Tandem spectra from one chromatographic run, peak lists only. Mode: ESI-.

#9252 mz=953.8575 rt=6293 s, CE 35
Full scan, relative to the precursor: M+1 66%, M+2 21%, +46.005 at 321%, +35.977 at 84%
{(938.9473, 10000)  (938.2368, 1310)  (700.7379, 5923)  (699.6193, 2119)}

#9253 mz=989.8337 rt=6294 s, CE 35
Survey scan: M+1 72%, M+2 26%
{(972.8699, 5752)  (970.5920, 8662)  (954.8125, 4058)  (925.1503, 3540)  (916.8470, 1985)  (874.7310, 1725)  (866.2415, 2395)  (773.6185, 10000)  (648.0388, 3408)  (632.1406, 2122)}

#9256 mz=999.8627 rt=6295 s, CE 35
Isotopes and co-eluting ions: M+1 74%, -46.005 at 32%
{(984.8478, 10000)  (983.4568, 8304)  (982.3901, 4496)  (963.6544, 3845)  (955.9969, 6579)  (941.5248, 3146)  (843.5938, 3175)  (797.0531, 2477)  (686.9246, 4610)  (675.3074, 4344)}

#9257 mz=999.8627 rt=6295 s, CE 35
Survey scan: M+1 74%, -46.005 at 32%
{(983.5688, 10000)  (973.6041, 1647)  (962.0356, 1115)  (938.7745, 2019)  (935.2268, 1534)  (927.1537, 1396)  (883.9141, 1602)  (707.6392, 2319)  (647.9388, 2054)  (549.6531, 1169)}

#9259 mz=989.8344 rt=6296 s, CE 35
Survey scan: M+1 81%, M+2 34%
{(972.8790, 10000)  (937.0787, 2395)  (931.8203, 4517)  (930.5945, 2917)  (911.1063, 2310)  (906.8446, 1891)  (848.7507, 1127)  (759.3586, 942)  (746.5065, 958)  (643.9417, 3735)}

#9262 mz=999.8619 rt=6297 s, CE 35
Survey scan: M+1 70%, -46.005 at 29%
{(998.3593, 2822)  (981.8922, 7229)  (981.2915, 10000)  (956.8506, 3911)  (956.0994, 6494)  (938.1835, 4668)  (931.9551, 2936)  (913.8835, 2814)  (747.5789, 4253)  (746.7414, 4719)}

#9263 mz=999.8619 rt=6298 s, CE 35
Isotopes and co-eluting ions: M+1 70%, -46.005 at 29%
{(983.6088, 2272)  (958.3905, 4001)  (957.4121, 3555)  (943.7645, 10000)  (929.1970, 3298)  (914.3545, 2632)  (832.0745, 3196)  (731.2854, 3672)  (707.3467, 2925)  (496.3627, 2429)}

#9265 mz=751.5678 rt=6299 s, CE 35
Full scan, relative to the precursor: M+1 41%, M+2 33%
{(733.5898, 10000)  (732.8138, 6079)  (730.9280, 1946)  (717.6555, 1667)  (715.3322, 8872)  (706.8585, 2108)  (705.5879, 1720)  (692.8387, 1508)  (691.6246, 2439)  (689.6653, 1201)}

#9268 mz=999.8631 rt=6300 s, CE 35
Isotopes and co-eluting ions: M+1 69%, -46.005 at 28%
{(999.8625, 10000)  (982.8286, 5371)  (982.0784, 2878)  (966.9102, 1331)  (964.0479, 4546)  (939.7159, 1635)  (853.1997, 1112)  (830.4353, 1498)  (820.5577, 1112)  (618.6733, 1273)}

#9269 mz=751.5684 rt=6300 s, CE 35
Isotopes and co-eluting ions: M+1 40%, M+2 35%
{(733.6409, 8350)  (732.6166, 5068)  (715.4182, 10000)  (706.7167, 1514)  (705.6273, 1641)  (693.5507, 1449)  (691.7379, 2996)  (688.7373, 1144)  (675.5900, 2358)  (619.4600, 1262)}

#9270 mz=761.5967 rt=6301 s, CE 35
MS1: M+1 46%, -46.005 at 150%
{(746.5284, 3152)  (745.4589, 4364)  (744.4648, 1812)  (743.5500, 10000)  (725.3541, 1482)  (717.8251, 2240)  (717.0641, 2151)  (701.6288, 1592)  (699.6533, 2413)  (507.4572, 3343)}

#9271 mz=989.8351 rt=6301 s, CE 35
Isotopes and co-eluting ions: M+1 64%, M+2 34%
{(975.1746, 10000)  (969.7581, 9697)  (934.5808, 4675)  (933.7374, 5620)  (917.8657, 7520)  (893.6193, 5762)  (741.3445, 8276)  (489.5256, 8677)  (387.1356, 9434)  (343.3615, 7324)}

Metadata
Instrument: LTQ-FT (Thermo Fisher Scientific)
Sample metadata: blank injection
Study: LC-MS analysis of parsley
